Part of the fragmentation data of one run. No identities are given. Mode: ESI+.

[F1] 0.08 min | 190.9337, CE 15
116.9340:48  124.9526:71  132.9028:71  132.9079:61  134.9033:100  136.0493:45  149.9052:48  150.9156:58.

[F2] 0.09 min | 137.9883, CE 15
137.1195:61  138.0563:100.

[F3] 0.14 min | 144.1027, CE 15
100.9607:75  112.9546:75  122.1867:80  144.0997:100.

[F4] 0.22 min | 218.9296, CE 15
100.9483:56  113.9081:40  118.9218:82  119.9710:30  127.9708:36  132.9067:32  132.9691:48  133.9127:34  141.0223:78  143.0734:75  143.0778:91  150.9143:100  151.9242:42  192.1492:30.

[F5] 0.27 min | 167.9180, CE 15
101.0404:100  103.4772:25  139.0521:47  145.7641:42.

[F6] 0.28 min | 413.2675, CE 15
122.9489:44  153.0621:30  216.8598:42  248.8291:67  248.8365:37  249.8352:100  260.9236:31  262.8814:34  267.8423:57  267.8500:93  285.8543:42  308.8105:45  309.7928:34  326.7992:30  334.8851:34  337.8326:36  338.8242:27  339.8307:38  340.8584:36  344.8225:58  355.7642:55  372.8210:33.

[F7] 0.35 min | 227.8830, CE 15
120.9554:13  123.9076:12  132.9056:50  133.9024:10  139.9634:11  142.0882:10  146.9195:7  148.9207:7  149.9080:100  150.0831:21  151.9044:12  151.9137:24  158.9308:8  167.9191:16  168.9205:11  168.9266:13  178.9063:9  190.9315:7  191.8675:7  191.9615:11  197.7634:14  208.9418:11.

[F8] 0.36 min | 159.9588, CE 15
123.0144:100  135.0468:26.

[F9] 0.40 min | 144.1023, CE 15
117.0584:100  144.1013:83.

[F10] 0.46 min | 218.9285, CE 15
100.9354:41  114.9348:45  118.9203:58  118.9237:49  128.0623:32  130.9257:32  132.9054:53  136.9296:100  136.9336:44  151.9242:46  175.0435:30  191.1507:27  193.0671:48  194.9077:25  214.0686:66.

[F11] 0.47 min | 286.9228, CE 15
111.9155:5  145.0298:5  157.8974:5  159.1799:4  181.9542:15  189.8729:6  192.8642:6  193.8701:8  203.1954:5  206.8671:5  209.8741:100  210.8757:21  210.8829:8  211.8740:9  213.8722:6  224.9012:10  227.8847:31  228.8851:7  230.8788:6  246.8922:9  251.2104:8  252.8975:8.

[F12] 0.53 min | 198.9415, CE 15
108.9615:100  108.9671:32  109.9643:23  110.9781:17  116.9894:18  123.0300:23  124.9429:16  126.9715:15  126.9812:24  138.9232:19  138.9748:18  140.9177:78  141.9238:16  142.9529:24  149.9818:24  151.9613:27  154.9642:20  156.9693:14  162.0202:16  171.8732:16  182.9661:20  183.1053:25.

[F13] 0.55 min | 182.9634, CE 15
108.9604:30  108.9650:32  112.0889:18  112.9222:20  114.9563:30  124.9404:19  126.9748:100  127.1697:21  128.0648:22  137.9843:76  141.9650:16  156.9159:35.

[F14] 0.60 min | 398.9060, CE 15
136.9218:3  164.9175:4  180.8958:38  180.9512:4  182.8913:7  192.1062:3  196.8698:100  198.8610:8  198.8684:5  200.0784:2  202.8860:2  212.8455:6  221.8442:3  225.0363:2  237.9235:3  248.8843:4  250.0106:2  290.9283:3  298.8381:4  306.8480:3  317.9391:4  335.9446:4.

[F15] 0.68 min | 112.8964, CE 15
102.4470:100.

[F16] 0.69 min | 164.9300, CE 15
122.9198:36  123.1005:100  125.3341:51  138.0515:79.

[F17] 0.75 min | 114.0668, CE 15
106.7474:61  114.0656:100.

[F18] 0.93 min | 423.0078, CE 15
122.9764:7  124.9927:100  128.9785:6  131.9948:6  136.9307:7  150.9694:16  159.9979:9  168.9807:22  175.0396:9  182.9914:6  186.9867:6  201.0754:8  213.0536:6  215.0472:6  223.0398:9  224.9837:7  230.9822:16  231.0808:8  237.0037:8  249.0501:11  324.7716:10  342.9561:6.

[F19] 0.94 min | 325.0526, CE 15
122.9723:42  124.9918:50  128.8906:42  133.9898:71  136.9332:74  137.1055:39  149.0231:54  150.0550:51  151.9978:40  152.0714:100  160.9937:53  161.0817:49  164.0117:56  204.9675:51  206.8257:44  206.9830:42  208.0294:57  210.0171:42  213.0662:42  242.9116:61  261.1310:51  262.1309:43.

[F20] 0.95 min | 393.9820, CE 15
111.9605:33  115.9571:37  117.9705:35  129.9708:100  151.9592:35  153.9730:34  166.0551:33  173.9604:65  182.9610:34  201.1031:38  203.0208:38  207.8279:33  217.0366:34  218.0939:40  218.1225:36  220.0635:64  220.0959:65  222.0795:41  250.8263:36  254.0822:33  287.0468:37  351.0044:32.

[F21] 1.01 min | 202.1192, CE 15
100.0205:36  100.9329:71  106.0673:82  111.0305:42  124.9426:62  125.0707:58  130.0647:40  132.9041:36  134.0593:100  144.9698:44  145.0784:58  146.0135:96  154.0075:49  158.1280:52  158.1337:97  160.0581:76  160.0745:62  183.9461:40  185.0801:38  186.9500:93  188.1058:36  202.1207:76.

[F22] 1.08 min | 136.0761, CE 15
107.0501:100  108.0701:82  120.0448:76  136.0731:68.

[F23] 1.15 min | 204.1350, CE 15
100.0233:31  107.0885:53  122.9524:34  128.8946:35  131.0748:45  132.0107:27  133.0149:100  138.9632:29  139.0624:47  142.0640:39  145.0665:32  158.1295:55  161.9939:39  162.0590:29  162.0900:47  164.9856:58  172.0450:27  176.0706:77  183.9370:37  184.0645:39  189.0681:31  190.0847:26.

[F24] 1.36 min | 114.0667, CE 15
110.7669:100  114.0640:26.

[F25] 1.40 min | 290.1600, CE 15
101.0597:42  107.0524:18  112.0874:16  121.0782:16  129.9590:16  131.9496:15  133.9050:16  144.1041:17  166.0203:15  170.0909:22  180.0078:25  187.0938:17  191.0412:17  195.8718:16  199.0582:20  200.0711:30  203.0376:26  208.0033:15  212.8702:16  217.0462:18  229.0873:33  290.1599:100.

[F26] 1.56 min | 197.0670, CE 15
109.0520:11  111.0924:11  112.0517:13  116.0508:11  118.9211:9  121.9194:12  130.1622:7  132.0476:11  138.0564:10  141.0800:18  142.0627:57  169.0703:100  169.0764:25  171.0850:7  180.9850:9  182.0449:9  188.8859:6  189.0286:8  197.0692:51.

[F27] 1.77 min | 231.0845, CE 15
107.0491:100  107.0750:28  132.0663:29  132.0801:26  132.9034:33  134.0647:26  138.0385:51  140.0391:51  143.0755:52  144.0849:28  147.0453:26  156.0682:32  164.1071:44  170.0815:59  171.0879:27  172.0756:42  174.0551:40  188.0361:29  188.0720:29  188.0803:40  189.9830:26  214.0904:29.

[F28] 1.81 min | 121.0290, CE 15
109.0531:100  121.0262:19.

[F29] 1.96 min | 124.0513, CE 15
124.0406:100.

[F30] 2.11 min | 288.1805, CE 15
117.0559:41  124.0755:49  141.0688:46  144.1048:42  149.0580:100  153.0740:40  154.0330:48  158.0688:76  158.0760:46  168.0693:41  172.0448:72  173.0644:43  178.0822:48  184.0718:47  197.0588:41  200.0753:47  206.9928:51  209.0702:48  216.1047:82  216.9605:71  245.1064:45  273.1634:62.

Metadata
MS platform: Waters SYNAPT G2-S
